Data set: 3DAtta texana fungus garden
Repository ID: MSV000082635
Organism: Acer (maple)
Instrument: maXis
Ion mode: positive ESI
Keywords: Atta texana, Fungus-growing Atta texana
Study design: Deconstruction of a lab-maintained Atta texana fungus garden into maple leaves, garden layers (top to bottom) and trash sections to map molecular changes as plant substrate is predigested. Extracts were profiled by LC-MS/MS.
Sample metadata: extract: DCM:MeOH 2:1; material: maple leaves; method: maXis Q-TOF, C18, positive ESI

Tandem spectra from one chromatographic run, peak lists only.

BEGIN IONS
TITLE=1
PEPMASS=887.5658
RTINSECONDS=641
575.261 100
887.563 59
576.263 32
515.242 28
516.245 14
869.554 13
610.267 12
473.231 10
609.274 8
613.480 8
577.272 7
870.553 6
594.270 6
459.212 5
840.489 5
547.284 5
839.500 5
593.261 5
827.553 4
549.246 4
608.291 4
460.221 3
END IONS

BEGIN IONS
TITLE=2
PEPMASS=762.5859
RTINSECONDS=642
762.582 100
650.459 30
651.461 13
538.334 8
606.478 7
426.224 7
418.271 6
494.349 6
652.461 6
334.128 6
604.443 6
493.343 5
250.102 5
539.341 5
607.469 5
307.135 4
632.465 4
424.211 4
492.339 4
759.610 4
382.222 4
306.138 4
END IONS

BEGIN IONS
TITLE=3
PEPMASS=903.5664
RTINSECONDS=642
903.567 100
520.245 58
606.285 55
623.281 30
901.584 29
521.250 25
460.226 21
886.551 19
885.550 17
607.279 16
519.229 15
591.254 15
622.269 13
625.290 12
492.253 12
548.274 11
563.265 11
624.276 10
593.258 10
515.241 10
594.274 9
608.285 8
END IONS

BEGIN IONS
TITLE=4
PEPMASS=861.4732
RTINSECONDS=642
861.472 100
593.275 38
533.247 17
592.260 12
605.239 11
583.247 10
607.254 4
323.192 3
123.069 3
411.773 3
244.217 3
509.403 3
163.053 3
258.171 3
301.213 3
415.029 3
185.141 3
286.093 3
212.996 3
239.177 3
435.848 3
549.267 3
END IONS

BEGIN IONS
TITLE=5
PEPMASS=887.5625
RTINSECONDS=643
887.566 100
575.266 46
593.277 34
613.473 23
869.566 17
592.264 13
515.237 12
576.271 12
607.252 12
839.486 11
533.243 10
610.266 8
870.544 8
609.276 8
591.254 8
857.570 7
809.541 7
550.241 6
487.246 6
885.553 6
611.281 5
531.248 5
END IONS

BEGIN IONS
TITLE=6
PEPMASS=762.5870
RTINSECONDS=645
762.589 100
650.466 24
651.460 16
408.197 8
538.344 8
426.219 7
400.248 6
380.205 6
604.457 5
135.113 5
539.350 5
362.188 5
759.583 4
316.187 4
458.225 4
260.141 4
457.229 4
352.143 4
474.323 4
318.210 4
455.218 4
573.485 4
END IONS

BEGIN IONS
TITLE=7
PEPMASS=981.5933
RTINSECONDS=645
981.597 100
963.583 39
702.287 39
964.591 25
703.294 21
611.252 19
671.265 18
949.572 17
607.256 15
950.563 13
704.293 12
599.292 12
965.583 11
608.255 10
583.256 10
887.570 10
643.278 9
584.259 9
886.573 8
597.270 8
886.548 8
685.273 7
END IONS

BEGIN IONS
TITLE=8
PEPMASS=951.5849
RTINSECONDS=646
951.586 100
677.245 56
597.234 46
641.262 39
645.224 36
672.273 34
598.233 32
919.552 29
673.283 26
642.256 22
627.205 22
362.157 20
671.263 19
613.261 19
901.549 13
646.223 13
580.234 13
887.509 12
573.187 11
599.243 11
920.572 10
581.232 10
END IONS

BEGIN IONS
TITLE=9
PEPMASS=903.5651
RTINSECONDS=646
903.569 100
661.302 76
575.264 57
595.260 46
553.225 38
873.564 31
515.239 31
596.256 29
563.255 27
901.597 24
576.269 22
874.562 21
662.310 20
593.288 18
554.230 18
623.278 18
625.264 18
591.254 17
629.230 16
594.264 15
519.231 14
874.607 14
END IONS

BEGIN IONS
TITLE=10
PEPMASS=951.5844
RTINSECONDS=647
951.586 100
641.255 49
597.231 47
672.274 35
673.285 28
645.219 28
677.243 26
642.264 22
627.209 19
598.241 18
919.562 14
920.574 14
613.259 13
580.230 11
646.198 11
555.190 11
949.568 11
623.246 10
572.185 10
599.251 9
624.249 8
640.240 8
END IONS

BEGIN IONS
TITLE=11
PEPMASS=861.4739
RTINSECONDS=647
861.476 100
583.256 16
605.245 7
606.251 4
271.990 3
587.223 3
217.158 3
585.278 3
859.569 3
187.100 2
159.144 2
161.126 2
584.276 2
111.076 2
215.169 2
482.323 2
753.378 2
858.632 2
133.102 2
332.130 2
436.666 2
578.359 2
END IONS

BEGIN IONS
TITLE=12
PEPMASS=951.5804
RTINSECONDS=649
951.590 100
672.271 43
597.240 37
641.256 31
919.549 27
627.201 26
920.562 25
645.216 25
677.242 23
598.233 23
613.265 23
580.232 19
673.281 19
623.258 19
642.261 19
599.250 14
614.279 12
678.244 11
901.539 11
362.167 11
573.192 11
380.168 10
END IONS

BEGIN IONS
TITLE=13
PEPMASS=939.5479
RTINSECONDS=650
629.223 100
630.228 54
556.194 43
631.230 22
557.198 19
939.554 10
661.250 9
558.197 7
574.206 7
587.218 6
647.238 5
575.200 5
662.259 4
632.225 4
576.207 4
559.195 3
570.201 3
648.237 2
663.261 2
END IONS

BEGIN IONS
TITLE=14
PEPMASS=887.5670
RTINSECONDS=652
887.567 100
611.252 8
575.267 5
613.482 5
609.277 3
569.246 2
827.548 2
612.254 2
828.545 2
885.580 2
869.579 2
610.239 1
829.557 1
593.269 1
840.495 1
570.242 1
576.261 1
591.260 1
592.259 1
839.487 1
607.251 1
614.485 1
END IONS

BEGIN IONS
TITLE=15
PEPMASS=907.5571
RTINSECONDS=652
585.268 100
584.259 79
629.262 42
907.563 34
628.251 25
586.266 25
525.245 20
630.261 19
863.564 19
542.253 15
864.572 14
553.243 13
526.257 11
904.568 11
587.264 10
541.249 8
583.251 7
627.284 7
524.240 7
594.241 6
498.254 6
865.560 6
END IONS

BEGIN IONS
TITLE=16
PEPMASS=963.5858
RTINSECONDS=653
621.233 100
622.237 38
653.260 19
963.589 14
623.239 9
654.263 9
931.552 6
533.211 5
899.533 4
534.227 4
594.251 4
549.244 4
593.236 4
562.219 3
561.217 3
900.539 3
932.566 3
624.250 2
577.244 2
END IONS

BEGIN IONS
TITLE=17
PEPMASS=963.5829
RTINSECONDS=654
621.232 100
622.237 46
653.262 21
963.580 19
623.241 12
654.257 10
931.561 7
593.237 5
899.533 5
577.243 4
533.212 4
932.557 3
534.226 3
594.245 3
900.528 3
561.214 2
END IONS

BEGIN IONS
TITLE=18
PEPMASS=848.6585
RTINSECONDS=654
848.660 100
346.193 6
390.188 6
513.244 6
529.276 5
573.278 4
845.607 3
572.267 3
846.627 3
171.071 2
573.484 2
201.156 2
347.191 2
845.670 2
807.571 2
178.171 2
567.263 2
417.215 2
541.262 2
844.672 2
541.231 2
566.251 2
END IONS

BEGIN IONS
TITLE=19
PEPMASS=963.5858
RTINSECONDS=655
621.236 100
622.242 51
653.262 23
963.589 21
623.245 12
654.266 11
899.533 7
561.210 6
534.225 6
931.562 5
533.221 5
549.256 4
593.233 4
594.235 4
652.270 4
932.572 4
575.231 4
577.258 3
635.232 3
609.262 3
516.216 3
566.244 3
END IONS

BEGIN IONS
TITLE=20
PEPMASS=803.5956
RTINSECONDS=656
639.549 100
803.597 81
187.037 52
640.555 34
641.555 9
205.048 7
188.042 4
785.570 3
642.579 2
END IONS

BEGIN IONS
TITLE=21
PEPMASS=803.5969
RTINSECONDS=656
639.545 100
803.594 95
187.037 65
640.551 47
641.555 12
188.038 6
205.048 4
END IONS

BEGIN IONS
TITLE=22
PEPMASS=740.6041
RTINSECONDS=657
239.055 100
257.066 36
221.044 24
149.058 17
240.055 11
177.054 8
193.053 6
258.071 5
369.185 5
222.055 5
241.075 4
125.021 4
229.068 4
461.212 4
304.265 4
371.188 4
305.271 3
259.078 3
211.060 3
482.328 3
103.061 3
370.182 3
END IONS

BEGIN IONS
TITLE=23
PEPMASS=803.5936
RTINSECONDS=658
639.545 100
803.594 73
187.037 56
640.552 50
641.553 9
188.041 6
205.047 5
189.043 3
785.587 3
END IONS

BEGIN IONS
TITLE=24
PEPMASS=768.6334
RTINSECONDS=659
195.003 100
239.051 41
167.069 40
573.486 23
208.112 13
257.060 13
165.058 13
241.069 12
595.465 12
195.063 11
765.623 11
205.196 10
576.514 10
578.505 9
120.090 8
233.196 8
121.869 8
149.134 7
210.076 7
136.122 7
203.172 7
245.224 7
END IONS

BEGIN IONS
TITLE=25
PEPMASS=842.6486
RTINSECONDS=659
842.647 100
840.633 26
613.480 22
614.496 12
730.526 8
353.265 8
338.149 7
579.276 6
839.479 6
336.138 6
291.147 6
337.145 5
369.226 5
395.150 5
615.523 5
733.550 5
303.158 5
335.254 4
247.145 4
279.085 4
840.522 4
615.478 4
END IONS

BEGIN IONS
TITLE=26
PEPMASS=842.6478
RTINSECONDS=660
842.650 100
613.483 24
840.634 11
336.148 9
614.493 9
730.523 7
281.105 7
731.520 7
579.286 5
279.086 5
246.148 4
351.223 4
337.154 4
244.133 3
615.482 3
354.256 3
107.087 3
282.098 3
580.288 3
245.139 3
412.278 3
476.482 3
END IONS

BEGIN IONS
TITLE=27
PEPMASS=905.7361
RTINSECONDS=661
355.067 100
299.065 51
905.726 46
888.738 34
359.026 30
887.726 25
629.233 22
371.120 22
429.089 20
381.270 19
903.739 19
297.083 17
902.563 17
662.309 15
449.329 14
281.056 14
625.303 14
847.703 13
285.009 13
630.226 13
628.238 12
575.248 12
END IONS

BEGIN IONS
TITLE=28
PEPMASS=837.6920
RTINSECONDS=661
336.145 100
290.141 46
613.480 41
169.051 22
614.484 21
334.128 16
337.155 16
244.132 15
354.151 14
274.143 13
246.148 10
279.084 10
291.140 10
272.122 8
245.136 8
335.261 8
464.263 8
318.137 7
293.153 7
292.139 6
578.398 6
579.286 6
END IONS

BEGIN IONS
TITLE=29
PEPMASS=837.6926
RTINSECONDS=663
336.145 100
290.139 83
244.131 63
613.476 52
246.148 40
318.136 27
334.126 23
614.479 19
291.143 18
354.154 17
245.135 15
378.266 14
337.148 14
355.158 13
466.281 13
109.065 11
337.279 10
579.288 10
242.279 9
351.206 8
168.102 8
215.827 8
END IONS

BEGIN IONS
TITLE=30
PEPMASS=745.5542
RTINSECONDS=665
745.560 100
241.069 27
633.433 22
195.001 20
221.045 14
149.134 11
240.057 9
523.326 8
258.065 8
521.321 7
259.070 7
223.067 6
333.202 6
522.307 5
173.085 5
206.125 5
224.062 5
239.052 5
139.039 5
169.088 5
503.283 5
634.457 5
END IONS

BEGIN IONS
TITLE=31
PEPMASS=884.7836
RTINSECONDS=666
575.264 100
515.242 29
576.268 26
473.235 15
459.216 8
869.550 8
547.272 8
516.253 6
487.244 6
870.554 3
605.233 2
203.180 2
613.478 2
121.107 2
607.259 2
606.236 2
109.092 2
173.131 2
503.249 2
END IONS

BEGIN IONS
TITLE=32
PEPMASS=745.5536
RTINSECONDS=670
745.559 100
633.428 27
239.053 12
521.300 12
351.211 11
634.420 10
203.177 7
364.198 6
97.027 6
162.141 6
405.362 5
182.191 5
743.528 5
241.076 4
196.070 4
149.061 4
551.501 4
319.266 4
717.519 4
635.435 4
423.225 3
569.456 3
END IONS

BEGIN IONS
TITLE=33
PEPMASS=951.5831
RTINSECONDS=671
951.577 100
597.228 90
672.270 71
670.264 47
671.265 38
598.235 38
919.552 36
673.272 35
613.265 29
677.253 28
599.241 23
614.267 19
949.571 18
641.269 17
627.203 16
637.273 13
629.268 12
645.267 12
580.246 12
645.221 11
903.558 11
920.578 11
END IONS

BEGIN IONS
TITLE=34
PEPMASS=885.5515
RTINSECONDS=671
885.546 100
575.246 8
120.103 7
159.126 7
261.102 6
607.231 6
219.196 6
827.570 5
840.507 5
567.471 5
605.245 5
828.546 5
334.152 5
549.240 4
516.245 4
825.537 4
573.205 4
609.253 4
498.271 4
826.497 4
594.280 4
883.667 3
END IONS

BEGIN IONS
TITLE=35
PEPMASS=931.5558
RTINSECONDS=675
565.244 100
653.269 97
566.254 55
654.263 37
567.251 29
931.549 21
593.231 19
625.268 15
655.321 12
655.278 12
904.565 12
622.250 12
621.234 10
567.311 9
844.562 9
594.251 9
626.278 8
105.066 7
515.207 6
534.237 6
189.166 6
596.369 6
END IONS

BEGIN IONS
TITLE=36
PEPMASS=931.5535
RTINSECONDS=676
653.261 100
565.242 91
566.248 83
654.265 44
567.247 23
931.556 16
655.273 15
621.256 14
593.236 14
622.235 9
517.219 8
625.263 8
657.285 7
636.265 5
905.576 5
844.555 5
900.530 5
843.533 4
903.562 4
594.248 4
652.261 4
494.234 4
END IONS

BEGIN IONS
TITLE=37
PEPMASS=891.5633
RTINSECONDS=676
613.260 100
612.248 87
888.569 48
891.555 46
614.265 39
571.257 37
889.562 25
568.274 22
423.219 20
887.553 19
570.271 17
850.552 16
569.241 15
572.267 14
610.260 12
851.538 11
594.280 11
510.255 11
849.574 11
496.239 9
519.350 9
181.075 9
END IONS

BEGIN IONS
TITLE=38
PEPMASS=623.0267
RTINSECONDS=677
540.016 100
623.032 89
541.022 35
393.985 29
477.991 28
455.996 26
351.960 24
524.191 22
620.360 21
332.943 19
476.018 19
413.978 17
455.962 17
496.508 17
436.042 17
551.408 16
270.985 16
323.992 15
476.987 14
309.949 14
393.958 14
496.344 14
END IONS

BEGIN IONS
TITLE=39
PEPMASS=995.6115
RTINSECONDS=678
995.611 100
963.583 37
717.320 22
964.585 21
653.252 19
716.301 17
718.319 17
965.584 16
658.300 16
657.278 14
717.283 14
645.237 13
625.266 11
685.274 11
360.028 10
598.277 10
626.261 9
877.566 9
654.269 9
904.596 8
597.262 8
922.550 7
END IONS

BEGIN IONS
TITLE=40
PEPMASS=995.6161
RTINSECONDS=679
995.617 100
963.586 32
716.305 30
717.310 25
657.297 25
658.303 16
965.589 13
685.287 11
645.241 11
964.583 10
686.292 10
718.318 8
924.532 6
885.492 6
437.231 5
599.287 5
931.551 5
597.272 5
646.239 5
281.127 5
903.549 5
355.072 4
END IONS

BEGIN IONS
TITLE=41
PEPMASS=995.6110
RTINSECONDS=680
995.614 100
717.307 30
716.308 25
964.594 18
963.600 16
718.316 12
657.289 12
658.292 9
625.270 7
685.292 6
645.224 4
652.253 4
626.254 4
923.537 4
614.314 4
646.248 3
686.297 3
642.273 3
965.594 3
613.295 3
598.278 3
936.608 3
END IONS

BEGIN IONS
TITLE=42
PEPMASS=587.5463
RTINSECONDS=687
587.547 100
127.072 5
END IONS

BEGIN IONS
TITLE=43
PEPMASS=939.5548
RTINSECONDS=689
629.218 100
630.233 41
556.191 32
631.220 30
557.191 20
632.225 11
939.546 9
661.252 9
647.230 8
559.203 8
603.154 8
649.255 6
663.189 6
662.254 5
575.212 5
558.202 5
587.218 5
556.240 5
574.208 5
605.135 4
602.181 4
598.186 4
END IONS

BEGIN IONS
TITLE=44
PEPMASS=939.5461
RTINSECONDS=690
629.222 100
630.227 57
556.194 34
631.226 27
557.194 17
661.253 11
939.547 8
558.203 7
662.245 7
587.209 6
574.205 6
632.231 5
597.203 4
575.191 4
648.234 3
647.231 3
663.245 3
935.588 3
576.206 2
569.197 2
936.588 2
END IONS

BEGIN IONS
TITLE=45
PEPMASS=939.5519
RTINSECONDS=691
629.222 100
630.224 47
556.195 40
631.227 22
557.199 18
558.197 9
939.545 7
574.206 7
575.205 6
662.261 6
647.235 5
661.243 4
632.230 4
936.599 3
588.225 3
648.244 2
937.607 2
587.223 2
597.212 2
621.254 2
END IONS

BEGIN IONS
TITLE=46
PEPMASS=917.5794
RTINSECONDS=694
583.252 100
599.286 83
598.279 57
611.248 55
889.549 44
877.580 42
643.282 37
610.247 35
582.249 32
861.551 30
642.261 25
607.266 25
567.264 19
584.261 17
600.293 16
566.255 15
523.237 13
878.585 12
890.541 10
438.243 9
539.250 8
862.576 8
END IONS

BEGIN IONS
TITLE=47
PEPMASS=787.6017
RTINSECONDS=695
187.035 100
787.600 37
188.037 19
205.043 17
623.547 16
624.549 11
309.279 6
575.493 5
149.134 5
184.065 4
559.444 4
192.048 4
756.498 4
176.993 4
595.553 4
722.631 4
310.273 4
END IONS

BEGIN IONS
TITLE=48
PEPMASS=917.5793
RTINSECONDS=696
583.255 100
599.283 97
598.278 65
611.253 63
889.548 57
610.238 49
877.584 39
861.555 33
582.249 30
643.273 30
642.265 22
567.256 16
607.248 15
600.288 14
584.254 12
523.229 12
885.543 11
539.260 10
890.545 9
566.243 9
878.601 8
438.238 8
END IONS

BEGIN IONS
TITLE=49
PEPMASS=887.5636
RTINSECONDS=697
887.562 100
609.268 89
591.263 37
610.270 34
607.213 25
531.237 21
608.258 16
547.242 14
592.262 13
885.543 12
519.198 9
608.210 9
549.264 9
503.227 8
611.279 8
615.494 7
475.205 7
885.485 7
535.238 7
606.247 6
532.238 4
147.119 4
END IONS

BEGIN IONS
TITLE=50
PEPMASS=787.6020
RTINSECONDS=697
187.036 100
787.602 35
623.547 11
188.038 10
624.565 7
149.138 6
195.099 5
101.071 5
205.020 5
489.264 5
239.100 4
311.295 4
785.437 4
385.261 4
592.331 4
595.479 4
203.177 4
388.208 4
784.493 4
411.785 4
724.660 4
784.108 4
END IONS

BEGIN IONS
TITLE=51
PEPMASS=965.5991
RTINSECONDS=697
965.606 100
653.258 73
635.256 31
687.302 27
686.290 24
934.568 23
931.586 22
637.247 20
931.539 19
652.255 19
933.581 16
654.275 15
603.215 14
636.249 13
655.277 11
594.240 11
932.546 11
914.548 11
963.596 10
559.232 10
915.566 9
593.232 9
END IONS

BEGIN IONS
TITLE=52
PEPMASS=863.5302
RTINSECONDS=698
585.233 100
586.240 35
525.211 27
498.224 27
481.221 22
584.226 20
496.211 15
497.217 15
863.526 15
524.204 13
526.212 11
587.236 9
861.479 7
499.226 5
482.227 4
450.198 3
527.207 3
511.190 3
568.208 3
452.221 3
500.237 2
585.323 2
END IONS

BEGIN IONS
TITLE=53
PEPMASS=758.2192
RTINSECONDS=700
299.060 100
359.028 52
167.055 41
415.036 40
239.095 31
355.067 27
281.052 25
225.043 23
429.086 20
300.060 18
360.025 16
503.105 15
149.045 14
341.016 13
356.071 12
416.043 11
430.092 11
344.973 9
221.081 9
240.094 9
301.057 9
504.111 7
END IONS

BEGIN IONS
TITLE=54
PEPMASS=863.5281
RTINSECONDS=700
585.234 100
586.234 33
584.224 28
498.225 28
481.226 26
525.213 19
497.217 17
496.209 15
526.212 12
524.205 10
499.244 10
776.539 8
861.482 8
482.226 5
511.185 5
453.228 4
454.240 4
512.212 4
583.288 4
587.254 4
587.219 4
527.216 4
END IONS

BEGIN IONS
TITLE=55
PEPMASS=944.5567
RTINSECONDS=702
630.227 100
631.225 70
621.272 44
558.200 42
632.226 35
557.196 28
944.562 26
589.248 26
629.211 26
603.155 25
590.239 21
605.159 21
899.565 18
633.220 18
559.199 17
622.266 17
577.213 16
575.213 14
661.243 13
556.198 13
663.180 12
940.548 12
END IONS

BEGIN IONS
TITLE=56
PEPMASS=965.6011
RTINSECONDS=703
965.607 100
686.285 43
553.211 26
933.577 25
687.296 22
907.534 21
934.585 20
390.154 17
630.234 16
908.526 13
687.151 13
909.552 12
655.268 11
519.253 10
656.290 10
629.257 10
688.323 10
405.195 10
533.308 9
575.406 9
477.220 9
595.274 9
END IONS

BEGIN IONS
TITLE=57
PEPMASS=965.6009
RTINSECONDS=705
965.603 100
686.290 37
687.297 36
933.582 28
629.244 22
907.555 21
553.215 19
655.278 19
915.535 16
916.572 15
464.232 14
921.626 9
637.287 9
583.284 9
211.146 8
293.109 8
935.597 8
328.146 8
705.576 8
656.286 8
126.103 8
388.151 8
END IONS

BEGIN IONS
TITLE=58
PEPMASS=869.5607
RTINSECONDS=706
593.277 100
869.560 67
533.252 47
592.268 40
594.280 29
534.255 20
535.261 6
595.280 4
554.008 3
561.248 3
311.080 2
459.257 2
END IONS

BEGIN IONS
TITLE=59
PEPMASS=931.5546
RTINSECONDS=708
653.260 100
899.531 86
621.240 56
654.269 46
931.567 38
593.237 34
900.527 30
594.248 22
901.548 20
622.238 19
517.220 19
566.252 18
623.242 14
655.277 14
535.228 14
518.228 10
565.248 10
620.234 10
903.568 8
815.544 7
567.245 7
626.265 7
END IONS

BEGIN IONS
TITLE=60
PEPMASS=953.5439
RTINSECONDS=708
643.214 100
953.546 43
644.216 25
675.244 22
676.279 9
631.252 9
645.212 8
951.597 7
643.161 6
661.222 6
517.236 5
527.202 5
572.192 4
646.243 4
585.186 4
919.557 4
603.208 4
571.229 4
645.165 4
573.207 4
607.256 4
677.153 4
END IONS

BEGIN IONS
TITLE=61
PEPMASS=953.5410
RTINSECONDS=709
643.216 100
953.538 50
644.219 32
675.236 32
676.239 14
677.247 11
645.216 7
661.223 6
572.188 5
553.994 5
907.614 5
528.198 5
585.208 5
615.232 5
600.230 4
644.147 4
529.213 4
599.230 4
678.261 4
555.203 4
584.198 3
675.374 3
END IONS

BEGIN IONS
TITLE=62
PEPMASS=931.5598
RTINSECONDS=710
899.530 100
653.268 82
621.228 78
654.274 47
593.238 44
900.541 39
931.551 33
535.231 31
594.241 31
566.252 31
901.542 26
580.236 22
622.242 21
567.259 19
655.260 19
625.259 17
517.229 14
519.235 13
813.527 12
903.596 11
534.230 10
562.216 9
END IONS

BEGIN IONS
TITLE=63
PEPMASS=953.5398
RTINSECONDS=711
643.216 100
953.539 80
644.218 61
675.242 26
676.241 13
375.075 8
231.194 7
677.248 7
619.337 7
607.307 6
645.215 6
523.166 6
631.254 6
528.208 6
584.222 6
583.127 6
546.217 6
623.249 6
819.579 5
555.246 5
571.235 5
476.251 5
END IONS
